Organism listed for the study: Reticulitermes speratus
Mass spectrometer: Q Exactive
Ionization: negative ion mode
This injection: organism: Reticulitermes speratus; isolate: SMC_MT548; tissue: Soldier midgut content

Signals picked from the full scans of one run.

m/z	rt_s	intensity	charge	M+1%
440.9232	2024	1.5e4	-	-
450.8658	2024	1.4e4	-	-
445.8306	2024	1.3e4	-	-
770.4941	2026	1.8e4	1	75
278.9867	2026	1.4e4	-	-
842.5898	2028	3.2e4	-	-
437.9888	2028	1.8e4	-	-
686.4721	2028	1.6e4	-	-
768.5515	2028	1.5e4	-	-
254.9052	2028	1.4e4	-	-
353.8547	2028	1.4e4	-	-
562.8133	2032	2.1e4	-	-
516.8162	2032	1.5e4	-	-
338.8659	2032	1.4e4	-	-
555.7964	2032	1.3e4	-	-
875.5633	2034	2.3e4	-	-
286.8644	2034	1.9e4	-	-
325.8615	2034	1.4e4	-	-
487.8094	2036	1.6e4	-	-
458.8575	2036	1.5e4	-	-
315.0495	2036	1.3e4	-	-
320.9522	2039	2.5e4	-	-
409.9549	2039	2.4e4	-	-
355.1002	2039	2.1e4	-	-
703.5387	2039	2.1e4	-	-
307.9364	2039	1.8e4	-	-
333.9386	2039	1.2e4	-	-
814.4538	2041	3.4e4	-	-
954.4391	2041	3.2e4	-	-
361.9699	2041	2.4e4	-	-
976.4295	2041	2.2e4	-	-
432.8186	2041	2.2e4	-	-
286.8735	2041	1.8e4	-	-
755.5337	2041	1.8e4	-	-
1015.4063	2041	1.6e4	-	-
452.8488	2041	1.6e4	-	-
368.0044	2041	1.6e4	-	-
348.8690	2041	1.4e4	-	-
251.9819	2041	1.4e4	-	-
378.9799	2041	1.3e4	-	-
316.8752	2041	1.3e4	-	-
885.4490	2043	3.2e4	-	-
816.4525	2043	2.6e4	-	-
800.4750	2043	2.4e4	-	-
426.9074	2043	2.4e4	-	-
737.5198	2043	2.2e4	-	-
602.4895	2043	1.9e4	-	-
529.7999	2043	1.4e4	-	-
409.0349	2043	1.3e4	-	-
480.1688	2045	1.7e4	-	-
304.9381	2045	1.7e4	-	-
341.8793	2047	2.1e4	-	-
788.5870	2049	3.3e4	1	44
426.8385	2049	2.5e4	-	-
1221.7774	2049	2.3e4	-	-
546.8388	2049	2.2e4	-	-
356.9208	2049	1.4e4	-	-
244.9850	2049	1.3e4	-	-
312.9121	2049	1.2e4	-	-
533.8055	2051	1.3e4	-	-
501.8572	2053	1.4e4	-	-
585.8190	2053	1.3e4	-	-
295.9046	2053	1.2e4	-	-
631.5134	2055	2.7e4	-	-
494.8262	2055	2.4e4	-	-
446.9036	2055	1.7e4	-	-
480.8508	2055	1.6e4	-	-
672.4956	2055	1.6e4	-	-
468.8946	2055	1.5e4	-	-
428.8371	2055	1.4e4	-	-
601.7922	2055	1.4e4	-	-
770.5777	2057	3.1e4	-	-
384.8621	2057	1.8e4	-	-
361.8889	2057	1.6e4	-	-
552.8558	2059	1.3e4	-	-
875.5645	2059	1.2e4	-	-
523.8481	2061	1.4e4	-	-
547.1525	2063	1.5e4	-	-
568.8301	2063	1.5e4	-	-
634.4073	2065	2.7e4	-	-
792.5382	2065	2.2e4	-	-
915.5551	2065	1.9e4	-	-
332.8700	2065	1.2e4	-	-
524.8478	2067	2.0e4	-	-
482.8098	2067	1.7e4	-	-
442.8814	2067	1.7e4	-	-
812.4836	2069	3.0e4	-	-
530.8646	2069	1.9e4	-	-
430.8842	2069	1.7e4	-	-
273.8927	2069	1.7e4	-	-
421.8421	2069	1.4e4	-	-
438.9171	2069	1.4e4	-	-
463.8953	2069	1.3e4	-	-
520.7753	2069	1.3e4	-	-
425.8406	2071	1.6e4	-	-
364.8685	2073	3.2e4	-	-
432.8556	2073	3.1e4	-	-
796.5101	2073	2.7e4	-	-
254.9052	2073	1.8e4	-	-
592.8349	2073	1.7e4	-	-
443.8303	2073	1.3e4	-	-
612.5197	2075	3.4e4	-	-
338.8662	2075	1.3e4	-	-
843.5835	2077	3.0e4	-	-
752.5221	2077	2.9e4	-	-
631.5146	2077	2.8e4	-	-
859.5562	2077	2.1e4	-	-
409.8668	2077	1.8e4	-	-
451.8667	2077	1.5e4	-	-
508.8718	2077	1.3e4	-	-
411.3833	2079	3.1e4	-	-
242.1755	2079	1.6e4	-	-
754.5375	2079	1.5e4	-	-
454.8912	2079	1.3e4	-	-
972.4993	2082	3.2e4	1	76
949.5052	2082	2.2e4	1	70
876.5046	2082	2.0e4	-	-
1040.4851	2082	1.8e4	-	-
792.8960	2082	1.6e4	-	-
300.9015	2082	1.3e4	-	-
848.5998	2083	3.2e4	1	50
862.5311	2083	3.2e4	-	-
1024.5089	2083	3.0e4	-	-
1002.5188	2083	2.3e4	-	-
918.5540	2083	2.2e4	-	-
374.8946	2083	2.1e4	-	-
516.8164	2083	1.8e4	-	-
1079.4589	2083	1.6e4	-	-
239.1281	2083	1.5e4	-	-
966.5467	2083	1.4e4	-	-
230.9554	2083	1.4e4	-	-
932.5559	2083	1.4e4	-	-
539.2645	2083	1.4e4	-	-
475.8112	2083	1.3e4	-	-
316.8954	2083	1.2e4	-	-
878.5062	2085	2.3e4	-	-
241.8914	2085	1.4e4	-	-
431.9950	2085	1.4e4	-	-
401.9249	2085	1.2e4	-	-
772.5926	2090	2.4e4	-	-
698.5112	2092	2.8e4	-	-
523.3290	2092	2.6e4	-	-
787.5953	2092	2.1e4	-	-
796.5089	2092	1.4e4	-	-
232.9140	2092	1.2e4	-	-
698.9090	2094	1.4e4	-	-
599.4985	2096	1.6e4	-	-
770.5337	2098	2.7e4	-	-
351.9408	2098	1.4e4	-	-
315.9645	2098	1.2e4	-	-
1066.5005	2100	3.1e4	-	-
1035.5675	2100	2.6e4	-	-
1044.5080	2102	3.4e4	-	-
1021.5157	2102	3.0e4	-	-
944.5680	2102	3.0e4	-	-
964.5661	2102	2.0e4	-	-
224.9644	2102	1.3e4	-	-
754.5375	2105	2.8e4	-	-
772.5925	2105	2.8e4	-	-
1050.5232	2105	2.7e4	-	-
348.8691	2105	1.4e4	-	-
739.5349	2107	2.9e4	-	-
686.5110	2107	2.9e4	-	-
755.5089	2107	2.7e4	-	-
624.5190	2107	2.3e4	-	-
305.9169	2107	1.3e4	-	-
252.9158	2109	3.3e4	-	-
327.9548	2109	3.0e4	-	-
361.9700	2109	2.6e4	-	-
322.8856	2111	2.0e4	-	-
257.9127	2111	1.3e4	-	-
280.9823	2113	3.0e4	-	-
930.4399	2113	2.6e4	-	-
830.5053	2113	2.3e4	-	-
952.4295	2113	1.6e4	-	-
907.4485	2115	3.3e4	1	47
281.0028	2115	2.1e4	-	-
377.9369	2115	2.1e4	-	-
792.4527	2115	1.8e4	-	-
307.9362	2115	1.4e4	-	-
861.4517	2117	2.5e4	-	-
258.9515	2117	2.4e4	-	-
286.8643	2117	1.7e4	-	-
317.8796	2117	1.6e4	-	-
936.4569	2120	3.1e4	-	-
889.5815	2120	2.7e4	-	-
794.5301	2120	2.3e4	-	-
349.9434	2120	2.3e4	-	-
870.4754	2120	1.8e4	-	-
645.5287	2120	1.6e4	-	-
771.5692	2120	1.6e4	-	-
254.9050	2120	1.4e4	-	-
478.8521	2122	3.2e4	-	-
346.0549	2122	1.6e4	-	-
341.8790	2122	1.6e4	-	-
270.8908	2124	1.5e4	-	-
772.5473	2128	2.7e4	-	-
296.9969	2130	3.1e4	-	-
371.0032	2130	2.1e4	-	-
278.9864	2130	1.9e4	-	-
